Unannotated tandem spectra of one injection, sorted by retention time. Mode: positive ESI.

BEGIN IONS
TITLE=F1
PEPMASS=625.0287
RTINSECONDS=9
622.029 100
623.032 18
540.005 12
477.989 4
558.017 4
393.970 3
455.986 2
475.994 2
END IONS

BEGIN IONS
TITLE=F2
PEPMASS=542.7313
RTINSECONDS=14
176.011 100
268.981 26
248.896 16
132.021 15
349.060 14
351.073 9
187.045 8
331.055 7
289.076 7
381.080 7
177.010 7
178.011 7
268.946 7
202.890 6
350.057 6
287.062 6
346.093 5
333.068 5
306.907 5
END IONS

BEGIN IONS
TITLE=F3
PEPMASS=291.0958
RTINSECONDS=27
291.094 100
121.030 16
289.126 7
216.066 6
120.081 6
127.040 6
289.155 6
175.098 5
159.090 5
109.030 5
181.049 5
189.078 5
204.084 5
217.099 5
230.084 5
174.090 5
187.098 5
202.109 4
160.077 4
164.071 4
247.124 4
175.148 4
END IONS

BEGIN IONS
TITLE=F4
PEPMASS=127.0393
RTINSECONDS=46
127.039 100
109.029 21
END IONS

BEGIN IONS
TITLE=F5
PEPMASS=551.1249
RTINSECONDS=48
163.039 100
195.087 50
429.069 12
411.060 12
164.042 11
135.044 9
117.034 8
145.029 8
393.052 6
196.092 5
430.077 4
255.019 4
273.029 4
333.029 3
367.029 3
447.078 3
89.041 2
523.072 2
231.018 2
375.044 2
237.004 2
377.078 2
END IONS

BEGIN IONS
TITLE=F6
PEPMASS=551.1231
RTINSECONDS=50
163.039 100
195.089 44
429.069 13
135.044 10
411.060 9
145.028 7
164.043 7
255.018 7
196.090 5
117.033 5
412.064 3
237.005 3
273.027 3
447.080 3
349.058 3
165.047 2
393.045 2
347.042 2
333.034 2
END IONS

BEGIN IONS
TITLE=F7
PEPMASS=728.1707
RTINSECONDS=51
377.085 100
163.039 55
215.053 12
378.087 11
185.020 8
164.042 7
359.075 5
197.044 3
411.058 3
429.075 3
135.045 3
145.031 3
355.101 3
END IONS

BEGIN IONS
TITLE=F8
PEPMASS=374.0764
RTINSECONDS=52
163.039 100
135.044 27
273.031 19
255.017 17
145.028 17
117.033 13
164.043 11
237.007 10
215.052 8
185.020 8
218.996 8
143.000 7
249.028 6
89.040 6
136.045 4
274.032 4
END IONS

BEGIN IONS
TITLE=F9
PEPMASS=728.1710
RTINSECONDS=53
377.084 100
163.039 55
378.088 14
215.053 13
164.043 6
359.072 6
185.021 5
429.073 4
197.043 3
135.045 3
355.103 2
145.027 2
411.062 2
END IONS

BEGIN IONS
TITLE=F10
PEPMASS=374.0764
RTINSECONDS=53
163.039 100
135.045 25
145.029 20
273.031 20
117.032 11
215.051 10
218.998 9
237.006 8
164.042 6
255.018 6
137.059 5
179.029 5
267.039 5
124.994 5
185.021 5
189.005 4
200.986 4
142.998 4
249.031 4
274.035 4
372.150 4
190.089 4
END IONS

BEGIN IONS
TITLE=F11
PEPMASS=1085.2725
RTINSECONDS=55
377.084 100
378.088 16
163.038 11
731.185 8
379.083 4
732.179 3
747.137 3
551.130 3
729.158 3
END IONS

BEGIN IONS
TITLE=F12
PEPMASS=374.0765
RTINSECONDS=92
163.039 100
135.046 23
145.029 21
273.029 16
267.039 16
117.033 15
249.028 13
255.016 11
231.020 11
372.150 9
161.009 8
215.051 7
323.041 7
167.004 7
237.006 6
164.042 6
221.034 6
203.018 6
143.001 5
345.053 5
END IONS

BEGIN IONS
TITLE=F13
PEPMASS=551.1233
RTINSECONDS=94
163.039 100
195.088 66
197.127 14
164.042 9
411.061 7
249.027 7
145.028 7
135.045 6
267.040 5
429.070 5
196.091 4
273.026 4
387.060 3
393.054 3
345.053 3
END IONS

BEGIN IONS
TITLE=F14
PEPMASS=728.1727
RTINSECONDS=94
377.085 100
163.040 38
378.088 13
215.051 10
374.081 5
164.043 5
359.071 4
379.087 3
585.112 2
405.071 2
429.076 2
END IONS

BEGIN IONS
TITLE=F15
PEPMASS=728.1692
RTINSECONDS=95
377.085 100
163.039 30
378.088 15
215.051 10
374.076 6
429.077 4
164.043 4
359.075 4
405.069 3
197.042 2
END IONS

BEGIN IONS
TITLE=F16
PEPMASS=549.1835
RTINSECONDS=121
195.088 100
163.039 24
196.091 11
138.066 5
164.043 3
END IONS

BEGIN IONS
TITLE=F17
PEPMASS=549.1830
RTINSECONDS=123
195.088 100
163.039 24
196.091 11
138.066 5
164.043 3
END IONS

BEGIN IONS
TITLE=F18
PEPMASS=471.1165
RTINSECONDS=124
163.039 100
195.088 26
429.070 16
297.051 11
273.029 11
164.043 10
135.045 8
145.028 8
231.019 7
411.059 7
138.065 7
255.016 6
393.048 6
249.028 6
196.090 5
405.071 4
369.052 4
412.058 4
351.038 4
279.037 4
187.026 4
447.081 3
END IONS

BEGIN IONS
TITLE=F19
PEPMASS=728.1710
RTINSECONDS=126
377.085 100
163.040 31
378.089 11
374.075 6
164.043 5
585.111 4
359.072 3
355.102 2
215.053 2
411.060 2
429.074 2
END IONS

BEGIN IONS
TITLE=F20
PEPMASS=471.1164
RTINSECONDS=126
163.040 100
195.088 22
273.028 17
429.072 16
135.044 16
411.063 14
145.030 13
164.043 9
255.018 9
237.008 7
249.026 6
231.021 6
369.050 6
315.061 5
412.067 5
447.086 5
317.054 5
430.075 5
351.038 5
117.034 4
405.072 4
423.078 4
END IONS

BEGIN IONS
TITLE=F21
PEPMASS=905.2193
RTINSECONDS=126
163.039 100
374.077 64
551.124 42
195.087 34
551.623 27
747.146 27
585.112 19
552.128 14
164.043 12
375.078 12
429.069 9
748.148 9
567.104 8
283.058 7
517.134 6
411.057 5
586.121 5
325.068 4
552.627 4
587.125 4
135.044 3
343.083 3
END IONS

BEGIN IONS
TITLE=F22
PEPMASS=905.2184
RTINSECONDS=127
163.039 100
374.076 63
551.124 47
195.088 32
551.625 31
747.145 30
585.112 21
748.146 12
164.042 10
375.077 10
552.127 10
517.136 9
283.059 8
411.062 7
567.097 6
429.069 6
383.080 4
325.067 4
343.084 4
586.114 4
749.155 4
603.114 3
END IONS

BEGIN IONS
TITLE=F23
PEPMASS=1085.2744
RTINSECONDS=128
377.085 100
551.124 30
163.039 25
374.076 21
551.624 17
378.088 17
747.145 8
552.127 7
585.112 4
748.147 3
379.090 3
375.082 2
731.181 2
END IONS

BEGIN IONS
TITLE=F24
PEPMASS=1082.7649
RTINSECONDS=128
377.084 100
551.124 26
163.039 25
374.077 23
551.623 13
378.088 12
552.126 7
747.142 6
585.111 3
731.178 3
375.077 2
164.042 2
748.153 2
379.086 2
END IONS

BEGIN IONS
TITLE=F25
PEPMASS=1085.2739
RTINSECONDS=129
377.085 100
163.039 23
378.088 15
551.123 12
374.077 12
747.146 9
551.625 8
552.123 4
748.148 4
585.115 3
379.090 3
164.043 2
END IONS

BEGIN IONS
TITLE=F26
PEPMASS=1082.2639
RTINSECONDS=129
377.084 100
163.039 25
551.123 14
374.076 12
378.088 10
747.147 10
551.621 8
552.129 4
748.149 4
585.116 3
164.043 2
355.103 2
END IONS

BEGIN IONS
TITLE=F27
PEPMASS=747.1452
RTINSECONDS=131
391.101 100
377.085 71
429.070 18
747.146 17
392.103 16
215.053 16
163.039 15
411.061 14
378.088 10
199.037 9
177.055 7
197.047 6
393.055 6
729.132 4
333.027 4
373.082 4
394.057 4
573.093 3
185.018 3
433.059 3
END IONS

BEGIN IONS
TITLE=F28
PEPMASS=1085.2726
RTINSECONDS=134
377.085 100
378.089 18
163.039 18
747.143 9
379.090 3
164.042 3
374.075 2
748.148 2
END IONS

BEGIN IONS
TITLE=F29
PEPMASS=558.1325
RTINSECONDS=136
163.039 100
177.056 44
145.029 19
195.088 19
429.076 11
164.044 11
135.046 10
409.020 7
411.061 7
117.036 6
273.034 6
178.058 5
287.051 5
89.039 4
337.096 4
375.041 4
443.081 4
330.991 4
END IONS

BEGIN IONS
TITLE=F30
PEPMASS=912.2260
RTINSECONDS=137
163.039 100
177.055 40
747.143 30
748.152 18
164.043 12
761.161 10
145.028 8
762.162 8
585.112 8
557.125 7
409.018 6
178.058 5
558.149 5
745.108 4
591.098 4
555.078 4
135.046 4
749.155 4
411.051 4
END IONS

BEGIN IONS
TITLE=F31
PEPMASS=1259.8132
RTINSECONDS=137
163.039 100
747.145 55
551.123 36
377.083 18
374.077 17
551.622 12
748.149 11
355.104 8
177.057 7
585.109 7
749.167 6
558.126 5
552.119 5
178.063 5
END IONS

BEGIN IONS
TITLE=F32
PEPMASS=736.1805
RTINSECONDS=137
163.039 100
177.055 54
377.081 34
378.089 24
379.091 18
409.021 15
145.031 14
429.067 12
135.043 12
178.058 10
411.063 7
359.076 6
383.072 6
164.043 5
733.204 5
END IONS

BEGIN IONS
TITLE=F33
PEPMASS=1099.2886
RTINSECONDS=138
391.101 100
377.085 47
163.040 24
392.102 24
747.148 22
177.056 20
378.095 6
761.159 6
393.056 4
145.028 3
215.052 3
762.151 3
748.153 3
573.085 3
197.039 3
765.164 3
164.041 3
551.122 3
178.059 3
END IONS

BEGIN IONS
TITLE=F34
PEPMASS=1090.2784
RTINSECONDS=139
377.085 100
378.088 56
163.039 22
177.055 19
379.088 14
747.155 10
145.025 5
761.160 5
732.186 5
748.148 4
355.102 3
733.191 3
END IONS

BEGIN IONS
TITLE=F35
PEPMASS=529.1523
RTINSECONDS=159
163.039 100
195.087 34
164.045 13
135.045 10
145.027 9
138.067 5
526.171 4
196.092 3
END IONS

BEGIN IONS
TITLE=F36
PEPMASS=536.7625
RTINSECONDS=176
283.060 100
325.070 54
137.023 22
307.180 17
255.065 16
166.098 15
301.071 15
284.063 14
110.073 14
163.039 14
536.764 13
240.099 12
129.067 12
308.172 11
265.052 11
325.200 11
239.115 9
438.277 8
324.204 8
102.058 7
167.081 7
326.073 6
END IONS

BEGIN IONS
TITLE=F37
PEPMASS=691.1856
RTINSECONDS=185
283.060 100
325.073 36
255.065 29
284.065 28
163.040 28
301.071 27
457.111 13
295.058 13
499.124 11
137.024 9
389.084 8
217.074 8
233.047 8
688.266 8
337.096 8
269.080 8
326.075 6
688.196 6
147.044 6
199.060 5
500.120 5
297.082 5
END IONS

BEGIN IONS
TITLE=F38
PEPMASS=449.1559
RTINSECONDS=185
257.093 100
215.081 80
275.103 23
258.096 15
163.038 14
216.088 10
447.187 8
259.062 6
449.154 6
446.158 5
229.097 5
322.119 5
169.054 5
231.063 5
350.147 5
230.098 5
120.082 4
145.052 4
274.079 4
401.158 4
446.241 4
END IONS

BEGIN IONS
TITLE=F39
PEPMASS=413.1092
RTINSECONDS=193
163.039 100
135.045 18
145.029 11
147.038 6
411.188 6
164.041 6
411.126 5
117.032 5
195.090 4
191.069 3
410.157 3
218.082 3
163.006 3
220.111 3
END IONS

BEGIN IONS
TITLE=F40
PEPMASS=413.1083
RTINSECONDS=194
163.040 100
219.064 22
135.043 19
145.029 16
201.055 14
173.061 12
164.041 12
177.056 8
411.192 8
410.168 7
147.046 7
117.032 7
220.070 5
155.049 5
411.146 4
END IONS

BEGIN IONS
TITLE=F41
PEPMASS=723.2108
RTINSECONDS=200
391.101 100
177.056 83
297.076 64
163.039 27
339.088 24
357.094 16
392.103 13
531.146 13
283.058 12
145.028 11
325.072 9
147.047 8
373.095 8
298.078 8
443.086 7
599.126 7
721.298 6
617.134 6
178.056 6
356.107 5
217.064 5
151.038 5
END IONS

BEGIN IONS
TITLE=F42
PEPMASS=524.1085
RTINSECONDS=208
163.039 100
161.060 83
334.108 29
522.203 21
337.090 20
177.055 19
273.030 19
309.150 18
172.075 17
237.006 17
255.014 17
162.062 16
345.168 13
521.225 12
179.108 11
291.134 11
327.158 11
218.997 10
363.173 10
365.075 10
175.041 9
164.044 9
END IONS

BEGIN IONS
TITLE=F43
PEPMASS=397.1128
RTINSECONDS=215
163.039 100
135.044 19
164.042 11
145.029 9
117.034 8
395.161 5
394.156 5
137.059 4
395.208 4
283.094 4
270.115 4
187.089 4
245.088 3
234.113 3
122.061 3
298.100 3
382.155 3
END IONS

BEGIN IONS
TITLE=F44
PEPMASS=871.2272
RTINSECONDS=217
163.039 100
283.060 34
325.072 21
517.130 18
164.041 15
337.096 12
343.080 9
255.067 9
295.061 8
499.123 8
319.078 7
137.022 7
301.070 6
135.043 6
284.065 6
217.071 5
868.317 5
297.075 5
868.374 5
518.133 5
233.043 4
869.329 4
END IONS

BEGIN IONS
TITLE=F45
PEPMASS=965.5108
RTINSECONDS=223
285.185 100
303.196 44
286.189 21
304.199 10
239.180 7
145.050 5
229.123 4
163.060 4
257.155 4
267.175 3
287.192 2
END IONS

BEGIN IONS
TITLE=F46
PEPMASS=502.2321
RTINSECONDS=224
285.187 100
163.040 100
200.048 65
500.197 59
239.180 48
437.183 46
147.044 41
170.034 34
137.059 34
326.210 33
351.143 32
219.018 27
311.087 27
286.188 26
177.052 24
261.092 24
379.168 23
499.245 23
499.190 22
256.105 22
149.061 21
431.191 21
END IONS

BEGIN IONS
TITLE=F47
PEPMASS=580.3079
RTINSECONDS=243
197.129 100
225.123 66
452.253 55
183.112 41
228.134 38
407.227 31
163.038 30
453.256 22
577.264 18
578.182 17
211.108 16
339.164 16
578.252 14
226.126 12
580.303 12
563.289 11
408.233 10
184.113 9
577.218 9
155.119 9
229.136 9
198.135 9
END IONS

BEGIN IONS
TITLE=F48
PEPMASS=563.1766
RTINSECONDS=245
325.071 100
283.060 62
215.034 24
326.072 18
137.023 17
163.040 14
284.061 12
265.046 7
307.060 7
187.039 5
281.041 4
216.038 4
251.071 4
561.201 4
145.029 4
560.195 3
560.269 3
279.063 3
297.087 3
327.074 3
368.110 3
560.230 3
END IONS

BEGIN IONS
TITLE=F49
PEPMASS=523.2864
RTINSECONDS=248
110.072 100
227.114 71
163.039 39
523.285 20
86.097 13
164.042 12
209.104 11
111.073 10
434.243 10
156.083 9
156.099 9
521.199 9
520.188 8
136.078 7
177.056 7
228.115 6
83.062 6
145.032 6
506.211 5
251.156 5
289.108 5
120.082 5
END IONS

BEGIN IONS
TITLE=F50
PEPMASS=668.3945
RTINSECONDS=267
425.203 100
397.208 66
312.119 40
538.286 35
163.040 26
86.098 22
398.213 19
426.205 17
539.291 11
313.119 10
338.175 8
241.081 7
227.175 6
329.175 5
157.134 5
231.097 5
665.253 5
666.245 5
164.040 5
666.211 4
199.182 4
284.124 4
END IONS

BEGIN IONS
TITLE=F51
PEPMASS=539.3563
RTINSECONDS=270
86.097 100
296.160 72
409.245 66
381.251 51
268.165 31
199.179 21
163.038 20
410.246 20
183.076 17
297.168 14
382.258 10
200.185 9
536.211 9
227.179 9
164.045 7
120.081 7
191.076 7
195.090 6
537.251 6
319.102 6
155.074 6
389.193 6
END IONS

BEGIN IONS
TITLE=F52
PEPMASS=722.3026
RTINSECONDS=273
373.198 100
315.132 23
374.202 17
371.166 16
226.120 11
505.223 9
163.041 8
120.079 8
719.232 8
372.182 8
719.277 7
408.181 7
371.116 7
720.283 7
384.159 7
159.091 6
316.145 6
370.131 6
70.067 6
506.235 5
356.147 5
412.198 5
END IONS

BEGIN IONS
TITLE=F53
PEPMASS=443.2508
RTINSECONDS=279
156.103 100
197.128 33
132.103 30
184.098 26
86.098 24
243.135 21
201.123 19
84.047 18
157.107 15
242.150 15
101.071 14
129.068 10
312.153 7
285.186 6
423.141 6
130.046 6
441.174 6
END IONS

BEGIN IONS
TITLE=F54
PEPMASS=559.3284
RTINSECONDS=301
191.071 100
177.054 21
192.073 18
86.097 13
163.078 12
221.125 9
180.103 6
293.188 5
248.130 5
163.041 5
556.219 5
247.139 5
END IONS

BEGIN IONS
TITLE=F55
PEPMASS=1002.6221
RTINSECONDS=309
1002.623 100
493.301 4
590.363 3
408.184 3
END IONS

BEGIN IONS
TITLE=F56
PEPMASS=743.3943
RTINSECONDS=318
316.187 100
183.150 86
281.149 83
211.146 43
428.216 23
317.189 20
282.152 18
70.068 13
525.270 12
184.155 11
219.134 10
526.278 7
120.079 6
741.246 6
86.097 6
429.217 5
156.101 5
212.148 4
END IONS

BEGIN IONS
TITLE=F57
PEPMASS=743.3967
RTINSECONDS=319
316.188 100
183.150 97
281.149 88
211.145 51
428.218 34
317.192 21
282.152 16
184.152 15
219.135 13
253.157 10
70.069 10
120.083 8
163.039 8
525.270 7
212.147 7
741.348 7
184.097 6
86.098 6
298.172 5
END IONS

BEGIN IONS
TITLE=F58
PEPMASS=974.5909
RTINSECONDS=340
974.589 100
861.506 3
438.277 2
END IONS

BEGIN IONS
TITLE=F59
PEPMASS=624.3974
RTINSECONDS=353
622.029 100
540.006 10
477.990 4
558.015 4
475.995 2
393.971 2
END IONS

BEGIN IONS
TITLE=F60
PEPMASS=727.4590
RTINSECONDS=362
412.245 100
483.282 91
394.234 67
313.176 53
413.249 28
295.165 26
484.284 25
395.238 19
185.128 12
596.368 10
384.249 10
72.083 9
157.133 9
245.186 8
314.176 6
366.238 6
86.098 5
171.113 5
485.286 5
201.124 4
296.168 4
285.181 4
END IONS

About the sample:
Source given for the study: food metagenome
Mass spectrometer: maXis
Method: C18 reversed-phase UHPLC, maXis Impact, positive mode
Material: coffee
Extract: ethanol
Study: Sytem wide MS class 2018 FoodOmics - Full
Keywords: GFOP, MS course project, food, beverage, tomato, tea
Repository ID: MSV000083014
